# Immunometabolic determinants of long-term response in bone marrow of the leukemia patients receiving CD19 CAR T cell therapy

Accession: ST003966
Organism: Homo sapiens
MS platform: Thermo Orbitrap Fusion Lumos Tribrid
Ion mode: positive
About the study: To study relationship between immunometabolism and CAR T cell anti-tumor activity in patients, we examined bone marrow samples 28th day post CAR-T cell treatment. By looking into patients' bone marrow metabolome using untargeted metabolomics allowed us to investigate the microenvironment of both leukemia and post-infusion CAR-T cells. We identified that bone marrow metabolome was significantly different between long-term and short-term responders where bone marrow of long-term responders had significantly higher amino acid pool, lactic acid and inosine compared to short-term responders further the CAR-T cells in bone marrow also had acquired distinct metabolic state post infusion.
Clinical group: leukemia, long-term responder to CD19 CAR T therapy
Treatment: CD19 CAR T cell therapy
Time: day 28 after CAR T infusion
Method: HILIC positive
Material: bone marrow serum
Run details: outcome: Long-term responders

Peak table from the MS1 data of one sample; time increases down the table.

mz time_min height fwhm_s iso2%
185.0767 4.94 2.5e5 24 -
214.2530 4.94 2.3e5 19 -
214.9875 4.94 2.2e5 9 -
517.3309 4.94 1.8e5 17 -
221.1368 4.94 1.6e5 7 -
302.2151 4.95 2.8e5 13 -
279.1704 4.95 2.6e5 17 -
455.2963 4.95 1.7e5 10 -
202.2165 4.96 8.5e5 43 -
112.0505 4.96 2.8e5 18 -
242.2844 4.96 2.5e5 21 -
301.0894 4.96 1.6e5 5 -
139.1230 4.97 1.1e6 31 -
97.0760 4.97 1.0e6 10 -
345.2830 4.97 6.2e5 12 -
274.2741 4.97 3.7e5 32 -
366.2637 4.97 2.9e5 13 -
213.1134 4.97 2.7e5 36 -
186.2217 4.97 2.4e5 14 -
454.3890 4.97 2.1e5 7 -
504.3437 4.97 1.9e5 8 -
267.0838 4.97 1.9e5 12 -
87.0917 4.99 2.3e5 21 -
114.0661 5.00 1.5e6 2 -
81.0447 5.00 1.5e6 2 -
178.2885 5.00 1.3e6 5 -
169.0607 5.00 1.0e6 55 -
74.0600 5.00 9.2e5 8 -
356.2796 5.00 4.4e5 13 -
127.0502 5.00 2.7e5 11 -
225.1347 5.01 2.3e5 29 -
181.0286 5.01 1.9e5 16 -
504.3069 5.01 1.8e5 4 -
97.0760 5.02 1.0e6 9 -
448.3419 5.02 5.1e5 6 -
569.3427 5.02 3.7e5 49 -
226.0825 5.02 3.6e5 14 -
446.1805 5.02 2.7e5 8 -
172.1333 5.02 1.8e5 7 -
114.0662 5.03 1.4e6 13 -
88.0757 5.03 9.1e5 18 -
511.3586 5.03 6.1e5 39 -
450.3574 5.03 3.4e5 6 -
308.2798 5.03 3.4e5 46 -
191.1543 5.03 3.0e5 13 -
111.0574 5.03 1.8e5 10 -
178.1227 5.03 1.7e5 6 -
178.2877 5.04 1.3e6 2 -
224.1759 5.05 2.8e5 18 -
81.0447 5.06 1.6e6 6 -
414.3579 5.06 3.2e5 5 -
157.1700 5.06 2.5e5 15 -
594.3765 5.06 2.0e5 4 -
547.3582 5.07 1.1e6 48 -
361.2732 5.07 2.0e5 6 -
102.1277 5.08 1.3e6 13 -
75.0997 5.08 5.4e5 34 -
242.2228 5.08 3.9e5 10 -
219.1745 5.08 2.8e5 26 -
180.1496 5.08 1.8e5 5 -
575.2567 5.09 1.6e5 6 -
422.3267 5.10 7.1e5 6 -
412.3423 5.10 2.3e5 7 -
127.0867 5.10 2.0e5 6 -
799.6680 5.11 3.4e5 8 -
299.1395 5.11 1.7e5 5 -
218.2116 5.11 1.6e5 8 -
130.1590 5.12 1.1e6 51 -
268.9984 5.12 3.6e5 4 -
217.1047 5.12 3.5e5 28 -
299.1620 5.12 2.4e5 29 -
416.2640 5.12 2.2e5 4 -
132.1018 5.12 1.9e5 4 -
339.2894 5.13 2.8e5 12 -
510.3552 5.14 1.9e6 45 -
81.0447 5.14 1.4e6 11 -
174.1026 5.14 5.1e5 6 -
271.0927 5.14 2.9e5 14 -
506.3596 5.14 2.6e5 4 -
83.0603 5.15 1.7e6 10 -
785.6521 5.15 1.2e6 7 -
496.4068 5.15 2.5e5 4 -
496.3744 5.16 9.3e5 21 -
478.3292 5.16 9.3e5 18 -
787.6664 5.16 6.2e5 6 -
178.2895 5.17 1.6e6 6 -
248.1701 5.17 6.4e5 18 -
783.6367 5.17 4.1e5 6 -
500.3518 5.17 2.8e5 3 -
384.3107 5.17 2.7e5 6 -
222.1127 5.17 2.1e5 9 -
225.1346 5.17 1.9e5 4 -
319.2842 5.17 1.7e5 3 -
125.1073 5.18 1.7e6 15 -
542.3227 5.18 1.3e6 29 -
120.0808 5.18 1.2e6 33 -
187.0979 5.18 2.0e5 6 -
757.6214 5.19 1.3e6 4 -
759.6361 5.19 1.0e6 4 -
534.2956 5.19 3.7e5 8 -
438.2982 5.19 3.1e5 15 -
510.3906 5.19 2.9e5 7 -
322.2950 5.19 2.5e5 9 -
124.3374 5.19 1.7e5 9 -
508.3397 5.20 7.5e5 12 -
358.2952 5.20 3.4e5 8 -
99.0917 5.20 3.2e5 21 -
257.1749 5.20 3.1e5 6 -
277.1912 5.20 2.2e5 27 -
727.5746 5.21 8.3e5 5 -
392.2797 5.21 7.3e5 4 -
745.6209 5.21 2.6e5 2 -
182.1652 5.21 1.6e5 4 -
554.3927 5.22 1.8e6 8 -
178.2875 5.22 1.4e6 3 -
124.0841 5.22 6.4e5 24 -
578.3930 5.22 3.6e5 10 -
192.1747 5.22 3.6e5 24 -
725.5569 5.22 2.8e5 6 -
715.5754 5.22 2.6e5 4 -
224.1759 5.22 2.3e5 9 -
87.0441 5.22 2.2e5 6 -
356.1681 5.22 1.7e5 9 -
717.5903 5.23 4.5e5 3 -
137.1073 5.23 2.8e5 27 -
124.3353 5.23 2.0e5 23 -
78.1748 5.24 4.8e5 3 -
78.1762 5.24 2.5e5 5 -
78.2863 5.24 2.5e5 3 -
127.0502 5.24 1.8e5 10 -
77.9509 5.25 3.6e5 3 -
516.3063 5.25 3.5e5 9 -
128.0706 5.25 2.1e5 7 -
299.1394 5.25 2.0e5 9 -
179.1179 5.25 1.8e5 11 -
153.1387 5.25 1.7e5 5 -
689.5589 5.26 1.8e6 4 -
508.3760 5.26 1.4e6 21 -
175.0867 5.26 6.6e5 24 -
330.2462 5.26 3.6e5 3 -
687.5437 5.26 2.1e5 2 -
127.0866 5.26 2.1e5 7 -
313.2741 5.27 2.4e5 21 -
492.3083 5.27 2.3e5 8 -
116.1070 5.27 2.0e5 8 -
113.1073 5.27 1.8e5 3 -
158.1288 5.28 1.8e5 3 -
366.2637 5.29 1.2e6 4 -
526.2924 5.29 6.4e5 49 -
302.1389 5.29 4.1e5 5 -
661.5279 5.29 2.7e5 3 -
302.1963 5.30 3.5e5 6 -
444.3797 5.30 2.5e5 6 -
328.2307 5.30 1.9e5 2 -
126.1107 5.30 1.6e5 7 -
296.1492 5.30 1.6e5 3 -
158.1539 5.31 1.4e6 12 -
312.2172 5.31 1.1e6 6 -
97.0396 5.31 1.1e6 14 -
647.5120 5.31 7.4e5 3 -
156.1131 5.31 6.1e5 68 -
82.0525 5.31 5.4e5 9 -
180.0880 5.31 3.0e5 3 -
115.0866 5.31 2.1e5 7 -
305.2687 5.31 1.9e5 7 -
109.0760 5.31 1.8e5 4 -
105.0659 5.31 1.6e5 6 -
480.3084 5.32 1.5e6 20 -
506.3599 5.32 1.4e6 4 -
101.1073 5.32 6.1e5 16 -
129.1022 5.32 5.6e5 23 -
141.0659 5.32 4.3e5 14 -
312.1305 5.32 4.2e5 4 -
88.0505 5.32 3.1e5 6 -
337.2739 5.32 2.9e5 21 -
178.1226 5.32 2.1e5 5 -
166.0975 5.32 1.7e5 9 -
207.1239 5.32 1.7e5 7 -
348.1352 5.33 8.9e5 7 -
503.2961 5.33 6.1e5 25 -
219.0571 5.33 5.7e5 34 -
494.3598 5.33 4.5e5 3 -
196.1444 5.33 4.0e5 20 -
563.1296 5.33 3.2e5 5 -
172.0869 5.33 3.0e5 6 -
208.1331 5.33 2.8e5 10 -
253.1046 5.33 2.7e5 8 -
414.3216 5.33 2.7e5 6 -
228.0199 5.33 2.6e5 10 -
267.2066 5.33 1.9e5 7 -
153.0659 5.33 1.7e5 6 -
236.1761 5.33 1.6e5 5 -
454.2928 5.34 1.7e6 11 -
340.2482 5.34 1.3e6 5 -
330.2639 5.34 7.8e5 5 -
412.3058 5.34 4.7e5 4 -
210.1601 5.34 4.7e5 15 -
187.0979 5.34 4.2e5 8 -
300.2174 5.34 3.8e5 5 -
160.0798 5.34 3.5e5 9 -
182.1653 5.34 3.4e5 6 -
197.1285 5.34 2.3e5 6 -
187.0715 5.34 2.3e5 7 -
166.0723 5.34 2.3e5 6 -
371.3266 5.34 2.2e5 3 -
225.1348 5.34 2.2e5 4 -
262.1915 5.34 1.8e5 7 -
466.2924 5.34 1.7e5 5 -
302.2151 5.35 1.4e6 3 -
140.0019 5.35 3.4e5 16 -
173.0710 5.35 2.0e5 7 -
217.1047 5.35 1.8e5 6 -
170.1288 5.36 4.3e5 11 -
502.3258 5.36 2.8e5 4 -
279.1703 5.37 7.9e5 4 -
124.9998 5.37 7.6e5 6 -
479.2961 5.37 6.1e5 12 -
130.0651 5.38 7.5e5 6 -
311.2049 5.38 5.4e5 6 -
552.4014 5.38 5.1e5 3 -
592.4701 5.38 4.0e5 2 -
300.2001 5.38 3.2e5 3 -
343.2952 5.38 2.3e5 7 -
189.1136 5.38 1.7e5 9 -
572.3704 5.39 1.8e6 3 -
257.1748 5.39 3.7e5 4 -
550.3865 5.40 1.9e6 3 -
98.9842 5.40 1.0e6 11 -
538.3869 5.40 6.1e5 3 -
290.2228 5.40 4.8e5 4 -
566.3212 5.40 6.6e5 5 -
85.0284 5.40 2.9e5 6 -
602.3929 5.41 9.9e5 3 -
338.2322 5.41 8.1e5 5 -
131.0920 5.41 5.9e5 3 -
131.0947 5.43 4.9e5 3 -
552.3782 5.47 9.4e5 6 -
534.2962 5.47 8.6e5 3 -
124.3352 5.47 7.6e5 3 -
124.3374 5.47 7.3e5 3 -
126.1364 5.48 9.2e5 29 -
302.2330 5.48 9.2e5 6 -
312.2172 5.49 1.5e6 6 -
516.3060 5.49 1.4e6 2 -
512.3343 5.50 1.8e6 8 -
118.1226 5.50 9.4e5 4 -
492.3084 5.50 6.8e5 2 -
414.3216 5.50 4.9e5 2 -
166.0723 5.50 2.9e5 3 -
177.1387 5.50 2.6e5 15 -
187.0979 5.50 2.5e5 6 -
399.2506 5.51 6.5e5 17 -
219.0570 5.51 6.0e5 6 -
139.1230 5.51 5.3e5 15 -
504.3429 5.51 4.0e5 2 -
130.1590 5.51 3.4e5 15 -
94.1356 5.51 2.7e5 3 -
348.1354 5.51 2.7e5 12 -
298.1148 5.51 2.5e5 4 -
291.2531 5.51 2.5e5 16 -
118.0651 5.51 2.2e5 12 -
305.1971 5.51 2.0e5 3 -
99.0553 5.51 1.8e5 13 -
247.1442 5.52 1.6e6 4 -
337.2737 5.52 1.3e6 2 -
490.2907 5.52 1.1e6 2 -
313.2739 5.52 1.1e6 2 -
530.3232 5.52 1.0e6 2 -
129.1022 5.52 5.9e5 7 -
455.2963 5.52 5.7e5 3 -
188.0707 5.52 5.3e5 4 -
105.0658 5.52 4.7e5 5 -
362.1514 5.52 3.0e5 11 -
288.2534 5.52 2.9e5 14 -
115.0866 5.52 2.5e5 5 -
175.0866 5.52 2.5e5 14 -
460.2036 5.52 2.2e5 15 -
91.0542 5.52 2.1e5 17 -
141.0658 5.52 1.9e5 6 -
137.0709 5.52 1.9e5 15 -
336.1355 5.52 1.7e5 9 -
380.1679 5.52 1.7e5 15 -
191.1543 5.52 1.6e5 9 -
158.1539 5.52 1.7e6 4 -
412.3057 5.52 5.5e5 2 -
74.0600 5.52 5.2e5 5 -
169.0607 5.52 4.8e5 9 -
122.0964 5.52 4.0e5 25 -
171.1492 5.52 3.4e5 15 -
294.1338 5.52 3.2e5 15 -
190.0975 5.52 2.8e5 6 -
180.1019 5.52 2.7e5 5 -
87.0916 5.52 2.7e5 14 -
194.1176 5.52 2.4e5 8 -
228.1959 5.52 2.4e5 15 -
163.0502 5.52 2.3e5 9 -
125.0709 5.52 2.0e5 14 -
162.0662 5.52 1.9e5 11 -
114.0913 5.52 1.8e5 18 -
266.1656 5.52 1.6e5 15 -
83.0604 5.53 1.2e6 13 -
125.1073 5.53 1.1e6 4 -
532.2512 5.53 6.4e5 14 -
625.5185 5.53 3.5e5 3 -
129.0658 5.53 2.3e5 12 -
226.1803 5.53 2.1e5 15 -
145.0760 5.53 2.1e5 14 -
268.9985 5.53 1.7e5 2 -
261.0677 5.53 1.7e5 5 -
118.1226 5.54 1.4e6 3 -
599.5030 5.54 1.2e6 2 -
361.2737 5.54 1.0e6 2 -
341.3049 5.54 9.3e5 2 -
156.1131 5.54 7.4e5 10 -
300.2171 5.54 5.7e5 6 -
202.1801 5.54 5.2e5 14 -
524.2744 5.54 4.6e5 3 -
466.2926 5.54 3.8e5 3 -
484.2817 5.54 3.2e5 2 -
267.2067 5.54 2.5e5 15 -
335.2792 5.54 1.9e5 15 -
339.2893 5.55 9.7e5 2 -
388.3056 5.55 7.8e5 2 -
462.2977 5.55 3.1e5 2 -
95.0603 5.55 1.9e5 39 -
146.9803 5.55 1.6e5 16 -
500.2756 5.56 1.2e6 3 -
130.0651 5.56 1.2e6 3 -
386.2901 5.56 1.2e6 2 -
603.5344 5.56 9.5e5 2 23
601.5176 5.56 4.4e5 3 -
149.0961 5.56 3.0e5 15 -
330.2275 5.56 2.9e5 4 -
266.1387 5.56 2.5e5 17 -
581.2389 5.56 2.0e5 5 -
312.1150 5.56 1.7e5 15 -
337.2738 5.57 1.3e6 2 -
585.2704 5.57 9.1e5 4 10
101.1073 5.57 6.3e5 9 -
358.2587 5.57 3.1e5 6 -
228.0198 5.57 2.4e5 21 -
120.0655 5.57 1.8e5 13 -
476.2762 5.58 1.8e6 3 -
313.2739 5.58 1.6e6 2 -
540.3659 5.58 1.2e6 2 -
575.5031 5.58 1.0e6 2 -
436.2822 5.58 6.9e5 2 -
577.5182 5.58 5.8e5 3 -
269.0995 5.58 3.2e5 15 -
229.1436 5.58 3.1e5 5 -
384.2744 5.58 2.9e5 3 -
85.0284 5.58 2.4e5 6 -
136.0617 5.58 2.0e5 21 -
157.1335 5.58 1.6e5 10 -
549.4874 5.59 3.8e5 2 -
210.1601 5.59 3.5e5 14 -
279.0934 5.59 2.9e5 16 -
218.0925 5.59 2.9e5 15 -
165.1134 5.59 2.6e5 15 -
285.0946 5.59 2.1e5 14 -
197.1284 5.59 2.1e5 15 -
262.1915 5.59 1.7e5 13 -
252.0197 5.60 8.1e5 22 -
221.0922 5.60 6.0e5 22 -
105.0658 5.60 4.5e5 9 -
440.3136 5.60 3.3e5 2 -
202.2165 5.60 3.2e5 16 -
88.0505 5.60 2.9e5 13 -
229.0038 5.60 1.8e5 18 -
663.4530 5.60 1.7e5 21 -
74.0600 5.61 5.1e5 5 -
87.0553 5.61 2.6e5 13 -
538.3504 5.61 2.1e5 3 -
126.0662 5.61 2.0e5 9 -
484.2540 5.61 1.7e5 14 -
356.2431 5.61 1.6e5 3 -
478.1971 5.62 5.1e5 10 -
102.1277 5.62 4.2e5 8 -
332.2433 5.62 3.2e5 4 -
74.0976 5.62 2.1e5 7 -
271.0926 5.62 1.8e5 7 -
360.2745 5.63 4.7e5 3 -
241.2038 5.63 3.2e5 3 -
534.3166 5.63 2.9e5 5 -
182.1652 5.63 2.7e5 7 -
172.0869 5.63 2.4e5 3 -
130.0610 5.64 1.0e6 3 -
459.2504 5.64 2.7e5 3 -
415.1341 5.64 1.9e5 2 -
358.2588 5.65 3.5e5 2 -
170.1288 5.66 6.1e5 15 -
444.3796 5.66 2.8e5 15 -
581.2392 5.66 2.7e5 3 -
217.1047 5.66 2.2e5 14 -
582.2450 5.66 2.1e5 3 -
605.2376 5.66 1.7e5 3 -
308.1857 5.67 1.2e6 2 -
210.9931 5.67 4.4e5 21 -
240.0803 5.67 3.5e5 3 -
149.0710 5.67 1.7e5 13 -
